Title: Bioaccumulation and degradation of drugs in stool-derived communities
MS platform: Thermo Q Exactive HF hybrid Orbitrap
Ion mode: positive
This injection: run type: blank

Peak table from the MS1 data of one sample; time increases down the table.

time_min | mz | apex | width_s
1.50 | 385.2455 | 1.0e5 | 11
1.50 | 87.0921 | 8.6e4 | 32
1.50 | 271.1667 | 7.6e4 | 10
1.50 | 190.1227 | 5.6e4 | 10
1.50 | 139.0755 | 5.5e4 | 9
1.50 | 178.0355 | 5.3e4 | 4
1.50 | 336.3260 | 4.5e4 | 3
1.50 | 160.0230 | 4.4e4 | 7
1.51 | 249.1347 | 1.4e5 | 48
1.51 | 243.0177 | 6.8e4 | 6
1.51 | 526.4312 | 5.4e4 | 3
1.51 | 159.1129 | 4.4e4 | 3
1.51 | 396.9030 | 2.0e5 | 25
1.51 | 212.1646 | 1.8e5 | 6
1.51 | 182.9756 | 1.5e5 | 6
1.51 | 385.3507 | 1.5e5 | 45
1.51 | 593.5981 | 9.5e4 | 11
1.51 | 134.1062 | 7.8e4 | 24
1.51 | 406.3291 | 7.2e4 | 24
1.51 | 170.9610 | 6.9e4 | 2
1.51 | 184.9895 | 6.6e4 | 2
1.51 | 153.1023 | 6.1e4 | 7
1.51 | 122.0715 | 5.9e4 | 9
1.51 | 134.1177 | 5.6e4 | 4
1.51 | 312.2174 | 5.6e4 | 3
1.51 | 183.1130 | 4.7e4 | 3
1.52 | 664.4572 | 9.1e4 | 43
1.52 | 216.1384 | 8.2e4 | 59
1.52 | 138.1026 | 7.4e4 | 6
1.52 | 351.2354 | 6.8e4 | 5
1.52 | 206.0669 | 6.4e4 | 7
1.52 | 252.1810 | 4.8e4 | 4
1.53 | 196.1613 | 1.5e5 | 10
1.53 | 132.1083 | 1.0e5 | 9
1.53 | 582.5931 | 1.0e5 | 11
1.53 | 183.1016 | 7.7e4 | 20
1.53 | 156.1020 | 7.3e4 | 15
1.53 | 311.1855 | 7.0e4 | 15
1.53 | 482.4052 | 6.0e4 | 9
1.53 | 308.8578 | 5.3e4 | 2
1.53 | 183.9840 | 5.2e4 | 2
1.53 | 310.2225 | 4.9e4 | 5
1.53 | 229.1547 | 5.2e4 | 6
1.53 | 174.1127 | 4.7e4 | 7
1.54 | 198.1768 | 2.0e5 | 10
1.54 | 72.0449 | 1.5e5 | 46
1.54 | 139.9986 | 9.1e4 | 7
1.54 | 196.1206 | 8.5e4 | 11
1.54 | 188.1283 | 7.4e4 | 7
1.54 | 112.0396 | 4.3e4 | 3
1.54 | 345.8480 | 4.1e4 | 3
1.55 | 159.1574 | 8.3e4 | 30
1.55 | 226.1803 | 7.6e4 | 26
1.55 | 424.3638 | 6.9e4 | 7
1.55 | 219.1575 | 5.4e4 | 4
1.55 | 273.2537 | 5.4e4 | 3
1.55 | 77.0395 | 1.4e5 | 9
1.55 | 244.1908 | 1.1e5 | 18
1.55 | 391.2844 | 9.2e4 | 17
1.55 | 69.0453 | 9.0e4 | 38
1.55 | 203.1391 | 7.4e4 | 6
1.55 | 249.2065 | 5.3e4 | 3
1.55 | 111.9847 | 4.9e4 | 5
1.56 | 371.3158 | 9.0e4 | 15
1.56 | 132.0952 | 8.8e4 | 5
1.56 | 610.6246 | 8.2e4 | 12
1.56 | 254.1400 | 7.1e4 | 19
1.56 | 272.1505 | 7.0e4 | 23
1.56 | 420.3184 | 6.7e4 | 9
1.56 | 181.1337 | 6.7e4 | 6
1.56 | 158.0966 | 5.5e4 | 5
1.57 | 139.0867 | 7.7e4 | 11
1.57 | 196.1559 | 6.9e4 | 2
1.57 | 133.0991 | 5.8e4 | 7
1.57 | 171.1127 | 5.3e4 | 5
1.58 | 196.1833 | 7.2e4 | 3
1.58 | 198.1491 | 8.9e4 | 23
1.58 | 214.1092 | 6.1e4 | 3
1.58 | 185.1284 | 4.6e4 | 4
1.59 | 218.1541 | 4.0e5 | 86
1.59 | 196.2203 | 9.7e4 | 9
1.59 | 139.1118 | 7.6e4 | 6
1.60 | 182.9761 | 1.9e5 | 10
1.60 | 72.9377 | 1.4e5 | 17
1.60 | 214.1053 | 1.1e5 | 6
1.60 | 300.2017 | 8.2e4 | 15
1.60 | 182.9982 | 7.5e4 | 5
1.60 | 232.0269 | 7.0e4 | 7
1.60 | 152.0819 | 5.0e4 | 2
1.60 | 344.2280 | 8.5e4 | 8
1.60 | 87.0557 | 8.0e4 | 59
1.60 | 168.1383 | 7.8e4 | 16
1.60 | 161.9697 | 7.2e4 | 13
1.60 | 190.0976 | 7.0e4 | 9
1.61 | 77.0395 | 1.4e5 | 4
1.61 | 130.1228 | 1.3e5 | 5
1.61 | 155.1067 | 8.8e4 | 17
1.61 | 201.9759 | 8.0e4 | 10
1.61 | 184.1333 | 6.2e4 | 7
1.61 | 388.2544 | 5.7e4 | 2
1.62 | 182.9411 | 1.1e5 | 12
1.62 | 136.1122 | 6.5e4 | 13
1.62 | 225.0152 | 6.2e4 | 12
1.62 | 190.1227 | 6.1e4 | 2
1.62 | 139.0503 | 1.4e5 | 12
1.62 | 214.0340 | 1.1e5 | 17
1.62 | 170.9852 | 9.6e4 | 15
1.62 | 170.9611 | 7.0e4 | 6
1.62 | 276.8968 | 6.3e4 | 4
1.62 | 158.0965 | 5.4e4 | 3
1.62 | 291.8847 | 5.3e4 | 3
1.62 | 222.0165 | 4.7e4 | 2
1.63 | 242.2843 | 2.7e5 | 15
1.63 | 125.0821 | 2.3e5 | 6
1.63 | 141.1023 | 9.1e4 | 47
1.63 | 231.1434 | 9.0e4 | 12
1.63 | 155.1180 | 8.2e4 | 15
1.63 | 197.1674 | 7.5e4 | 9
1.63 | 415.2116 | 7.5e4 | 21
1.63 | 194.1177 | 6.6e4 | 7
1.63 | 182.0222 | 6.3e4 | 7
1.63 | 309.2272 | 6.3e4 | 5
1.63 | 134.0602 | 5.6e4 | 8
1.63 | 167.1180 | 5.3e4 | 7
1.64 | 148.0969 | 3.6e5 | 5
1.64 | 214.1017 | 2.2e5 | 6
1.64 | 182.9947 | 2.1e5 | 17
1.64 | 196.1803 | 1.6e5 | 17
1.64 | 216.0949 | 1.3e5 | 2
1.64 | 200.1920 | 8.6e4 | 66
1.64 | 404.8159 | 5.3e4 | 5
1.64 | 218.9812 | 1.0e5 | 14
1.64 | 138.0550 | 7.7e4 | 12
1.64 | 201.9991 | 7.6e4 | 3
1.64 | 173.0009 | 7.5e4 | 5
1.64 | 163.0978 | 7.2e4 | 21
1.64 | 99.5126 | 6.5e4 | 17
1.64 | 111.9847 | 6.3e4 | 9
1.64 | 182.1904 | 5.5e4 | 2
1.64 | 112.0872 | 5.3e4 | 7
1.65 | 332.9114 | 1.7e5 | 18
1.65 | 307.9000 | 1.1e5 | 16
1.65 | 239.1490 | 1.0e5 | 18
1.66 | 98.0716 | 3.5e5 | 21
1.66 | 110.0603 | 2.9e5 | 6
1.66 | 182.0813 | 2.1e5 | 39
1.66 | 96.9722 | 8.6e4 | 16
1.66 | 140.0707 | 8.5e4 | 14
1.66 | 182.9622 | 6.3e4 | 7
1.66 | 114.9644 | 5.5e4 | 5
1.66 | 112.9563 | 4.1e4 | 3
1.67 | 231.1236 | 1.4e5 | 7
1.67 | 182.9387 | 1.1e5 | 28
1.67 | 250.9727 | 1.1e5 | 23
1.67 | 171.9931 | 1.0e5 | 26
1.67 | 184.9893 | 8.7e4 | 14
1.67 | 125.9724 | 8.4e4 | 10
1.67 | 112.0508 | 8.2e4 | 13
1.67 | 84.0827 | 7.1e4 | 3
1.67 | 159.1493 | 6.8e4 | 14
1.67 | 160.0229 | 6.4e4 | 5
1.67 | 330.2636 | 6.1e4 | 3
1.67 | 280.1627 | 5.1e4 | 10
1.67 | 152.1072 | 4.8e4 | 2
1.67 | 308.8583 | 4.4e4 | 4
1.67 | 99.0138 | 1.0e5 | 15
1.67 | 205.0172 | 1.0e5 | 12
1.67 | 536.1655 | 8.8e4 | 20
1.67 | 167.0816 | 8.6e4 | 19
1.67 | 141.0659 | 8.2e4 | 41
1.67 | 95.9738 | 8.0e4 | 19
1.67 | 203.1391 | 7.2e4 | 5
1.67 | 400.8454 | 7.0e4 | 12
1.67 | 184.1334 | 6.0e4 | 4
1.67 | 261.8899 | 4.6e4 | 3
1.68 | 214.0802 | 2.2e5 | 4
1.68 | 182.9763 | 2.2e5 | 15
1.68 | 182.9756 | 2.1e5 | 6
1.68 | 185.0922 | 1.2e5 | 32
1.68 | 81.0452 | 9.2e4 | 29
1.68 | 168.0655 | 8.7e4 | 8
1.68 | 228.2323 | 8.0e4 | 24
1.68 | 137.9985 | 6.8e4 | 5
1.69 | 331.0024 | 9.7e4 | 18
1.69 | 107.5176 | 7.8e4 | 5
1.69 | 330.3367 | 7.3e4 | 4
1.69 | 234.9567 | 6.4e4 | 3
1.69 | 183.1018 | 6.3e4 | 5
1.69 | 244.1657 | 5.5e4 | 3
1.69 | 271.1667 | 5.2e4 | 2
1.69 | 192.1596 | 4.7e5 | 5
1.69 | 329.9182 | 3.1e5 | 21
1.69 | 318.7923 | 9.8e4 | 9
1.69 | 134.0450 | 8.4e4 | 25
1.69 | 126.0773 | 8.3e4 | 20
1.69 | 332.8607 | 8.1e4 | 2
1.69 | 169.0610 | 6.7e4 | 3
1.69 | 336.8028 | 6.5e4 | 7
1.70 | 327.9186 | 1.9e5 | 17
1.70 | 154.0864 | 1.9e5 | 5
1.70 | 285.8936 | 1.9e5 | 24
1.70 | 433.8194 | 1.1e5 | 13
1.70 | 102.1229 | 1.0e5 | 10
1.70 | 137.0459 | 8.9e4 | 4
1.70 | 141.0898 | 7.5e4 | 6
1.70 | 167.1068 | 5.7e4 | 4
1.70 | 364.7979 | 5.2e4 | 2
1.71 | 118.1229 | 8.8e5 | 6
1.71 | 130.1592 | 4.4e5 | 24
1.71 | 212.1183 | 1.8e5 | 13
1.71 | 302.3054 | 1.5e5 | 6
1.71 | 196.0481 | 9.7e4 | 12
1.71 | 294.2064 | 8.2e4 | 5
1.71 | 290.2691 | 8.1e4 | 9
1.71 | 199.1443 | 6.7e4 | 16
1.71 | 151.0867 | 6.6e4 | 2
1.71 | 110.5187 | 6.4e4 | 5
1.71 | 391.2842 | 6.3e4 | 7
1.71 | 243.0178 | 5.7e4 | 4
1.71 | 209.1536 | 5.5e4 | 5
1.71 | 277.8604 | 5.5e4 | 6
1.71 | 60.0534 | 4.0e4 | 2
1.71 | 89.5072 | 3.9e5 | 19
1.71 | 359.8188 | 2.6e5 | 21
1.71 | 77.0395 | 1.6e5 | 4
1.71 | 304.1909 | 1.4e5 | 3
1.71 | 184.1082 | 8.9e4 | 15
1.71 | 282.2791 | 6.8e4 | 4
1.71 | 331.9163 | 6.2e4 | 10
1.71 | 209.0921 | 4.8e4 | 3
1.72 | 274.2741 | 6.5e5 | 10
1.72 | 214.0999 | 2.2e5 | 4
1.72 | 230.2480 | 1.8e5 | 6
1.72 | 182.9970 | 1.4e5 | 5
1.72 | 246.2429 | 1.4e5 | 8
1.72 | 183.0301 | 1.3e5 | 22
1.72 | 196.1798 | 1.2e5 | 3
1.72 | 277.1913 | 1.1e5 | 10
1.72 | 197.0010 | 8.9e4 | 15
1.72 | 174.1854 | 6.1e4 | 5
1.72 | 155.9937 | 6.0e4 | 6
1.72 | 141.9893 | 4.7e4 | 5
1.73 | 219.1744 | 3.7e5 | 7
1.73 | 110.5221 | 3.3e5 | 14
1.73 | 268.1042 | 2.5e5 | 4
1.73 | 139.9988 | 1.5e5 | 16
1.73 | 437.7964 | 1.5e5 | 18
1.73 | 287.9802 | 1.2e5 | 29
1.73 | 300.9208 | 1.2e5 | 26
1.73 | 221.1537 | 8.2e4 | 7
1.73 | 141.9559 | 7.8e4 | 14
1.73 | 112.0872 | 6.9e4 | 5
1.73 | 149.1114 | 6.2e5 | 3
1.73 | 407.8217 | 2.0e5 | 20
1.73 | 97.5147 | 1.8e5 | 9
1.73 | 98.0139 | 1.0e5 | 10
1.73 | 304.9164 | 8.2e4 | 31
1.73 | 372.9782 | 8.1e4 | 9
1.73 | 103.1251 | 7.9e4 | 5
1.73 | 183.9843 | 7.8e4 | 3
1.73 | 183.0013 | 6.7e4 | 11
1.73 | 409.8205 | 6.0e4 | 4
1.74 | 302.9159 | 3.4e5 | 26
1.74 | 99.0140 | 1.6e5 | 7
1.74 | 214.1054 | 1.4e5 | 4
1.74 | 182.9697 | 7.8e4 | 7
1.74 | 184.1445 | 7.2e4 | 4
1.74 | 203.1390 | 6.2e4 | 10
1.74 | 198.1329 | 5.4e4 | 4
1.74 | 187.9846 | 4.8e4 | 4
1.75 | 114.0665 | 6.1e5 | 4
1.75 | 465.7915 | 1.0e5 | 10
1.75 | 182.1904 | 8.4e4 | 5
1.75 | 160.9727 | 8.4e4 | 22
1.75 | 235.1693 | 8.0e4 | 6
1.75 | 306.9021 | 7.3e4 | 15
1.75 | 464.7231 | 6.4e4 | 5
1.75 | 189.1135 | 6.1e4 | 5
1.75 | 153.0659 | 5.6e4 | 9
1.75 | 214.1017 | 2.9e5 | 5
1.75 | 77.0394 | 2.3e5 | 5
1.75 | 118.0825 | 2.1e5 | 3
1.75 | 83.0860 | 1.8e5 | 4
1.75 | 214.1456 | 1.6e5 | 19
1.75 | 155.0816 | 1.3e5 | 31
1.75 | 405.8247 | 1.3e5 | 18
1.75 | 313.9288 | 8.8e4 | 33
1.75 | 197.1675 | 8.4e4 | 7
1.75 | 214.9697 | 7.4e4 | 2
1.75 | 371.3159 | 6.9e4 | 4
1.75 | 134.1063 | 4.6e4 | 6
1.76 | 214.0306 | 1.7e5 | 12
1.76 | 175.1383 | 1.1e5 | 3
1.76 | 217.0099 | 9.1e4 | 2
1.76 | 196.0170 | 6.8e4 | 4
1.76 | 95.0860 | 6.7e4 | 2
1.77 | 182.9776 | 2.2e5 | 6
1.77 | 258.0363 | 1.1e5 | 3
1.77 | 303.9043 | 1.1e5 | 22
1.77 | 159.1210 | 8.1e4 | 25
1.77 | 158.0965 | 6.9e4 | 7
1.78 | 109.0226 | 2.6e5 | 16
1.78 | 194.1177 | 6.6e4 | 14
1.78 | 99.0444 | 5.2e4 | 3
1.78 | 271.1669 | 5.1e4 | 2
1.78 | 153.0911 | 5.1e4 | 4
1.78 | 85.0846 | 3.1e5 | 16
1.78 | 60.0579 | 2.8e5 | 5
1.78 | 152.9950 | 1.0e5 | 23
1.78 | 279.2070 | 1.0e5 | 7
1.78 | 196.1551 | 9.4e4 | 16
1.78 | 336.8028 | 8.8e4 | 8
1.78 | 280.1626 | 6.5e4 | 2
1.78 | 235.1542 | 6.2e4 | 3
1.78 | 73.0653 | 6.0e4 | 3
1.79 | 80.0499 | 2.5e5 | 18
1.79 | 197.1286 | 1.7e5 | 34
1.79 | 289.8895 | 1.5e5 | 22
1.79 | 288.8914 | 1.5e5 | 16
1.79 | 218.2116 | 1.3e5 | 12
1.79 | 438.1277 | 1.1e5 | 3
1.79 | 440.1254 | 9.7e4 | 3
1.79 | 566.5701 | 8.1e4 | 15
1.79 | 229.1549 | 7.2e4 | 5
1.80 | 156.1384 | 5.5e5 | 27
1.80 | 104.1073 | 5.1e5 | 5
1.80 | 125.1075 | 3.7e5 | 17
1.80 | 214.0775 | 3.1e5 | 34
1.80 | 214.1489 | 1.6e5 | 3
1.80 | 73.0765 | 1.5e5 | 9
1.80 | 214.1094 | 1.2e5 | 7
1.80 | 159.0305 | 1.0e5 | 15
1.80 | 139.0867 | 8.9e4 | 10
1.80 | 186.1853 | 7.6e4 | 55
1.80 | 357.8234 | 7.2e4 | 9
1.80 | 205.0861 | 6.9e4 | 7
1.80 | 88.1275 | 6.8e4 | 12
1.80 | 161.9698 | 6.0e4 | 2
1.80 | 130.0500 | 4.6e5 | 26
1.80 | 211.1442 | 1.8e5 | 31
1.80 | 127.0868 | 1.6e5 | 19
1.80 | 82.0656 | 1.5e5 | 12
1.80 | 109.5218 | 1.2e5 | 12
1.80 | 138.0551 | 8.6e4 | 5
1.80 | 160.0229 | 8.1e4 | 10
1.80 | 209.0922 | 8.1e4 | 7
1.80 | 137.1074 | 7.6e4 | 9
1.80 | 100.0396 | 6.7e4 | 17
1.80 | 332.8603 | 6.6e4 | 5
1.80 | 200.0119 | 4.8e4 | 2
1.81 | 77.0395 | 2.0e5 | 5
1.81 | 144.0656 | 1.7e5 | 56
1.81 | 94.0655 | 1.3e5 | 79
1.81 | 246.8630 | 1.3e5 | 16
1.81 | 286.8921 | 1.3e5 | 8
1.81 | 112.0954 | 9.2e4 | 8
1.81 | 132.0657 | 8.7e4 | 15
1.81 | 81.0452 | 8.7e4 | 8
1.81 | 153.1024 | 7.4e4 | 5
1.81 | 239.1490 | 6.9e4 | 7
1.81 | 185.1285 | 6.5e4 | 24
1.81 | 174.1278 | 6.3e4 | 26
1.81 | 391.2842 | 5.8e4 | 4
1.82 | 115.1232 | 3.2e5 | 21
1.82 | 183.9842 | 1.4e5 | 5
1.82 | 99.0139 | 1.3e5 | 2
1.82 | 364.7980 | 8.4e4 | 8
1.82 | 114.1608 | 7.8e4 | 3
1.82 | 142.1227 | 6.1e5 | 28
1.82 | 112.1575 | 2.1e5 | 3
1.82 | 214.9701 | 7.4e4 | 21
1.82 | 536.1659 | 6.9e4 | 3
1.82 | 109.1016 | 6.4e4 | 3
1.83 | 101.1077 | 1.1e5 | 15
1.83 | 241.0020 | 6.7e4 | 12
1.83 | 128.0821 | 6.1e4 | 4
1.83 | 98.9845 | 5.7e4 | 3
1.83 | 184.1334 | 5.3e4 | 5
1.84 | 169.0973 | 1.1e5 | 9
1.84 | 138.1026 | 1.0e5 | 21
1.84 | 409.8203 | 9.9e4 | 12
1.84 | 170.0965 | 9.0e4 | 53
1.84 | 505.7495 | 7.3e4 | 12
1.84 | 95.0859 | 7.3e4 | 6
1.84 | 131.0898 | 5.8e4 | 6
1.84 | 331.9167 | 5.0e4 | 6
1.84 | 210.0584 | 2.9e5 | 53
1.84 | 182.9413 | 9.6e4 | 6
1.84 | 162.0762 | 7.7e4 | 7
1.84 | 152.0474 | 6.5e4 | 10
1.84 | 140.0819 | 5.5e4 | 39
1.84 | 178.0861 | 4.9e4 | 3
1.85 | 198.1768 | 1.9e5 | 4
1.85 | 99.0140 | 1.0e5 | 7
1.85 | 158.9724 | 9.2e4 | 29
1.85 | 291.8848 | 6.7e4 | 6
1.85 | 155.1068 | 6.7e4 | 14
1.85 | 318.7924 | 6.1e4 | 4
1.85 | 170.1288 | 5.9e4 | 2
1.85 | 145.1223 | 5.8e4 | 5
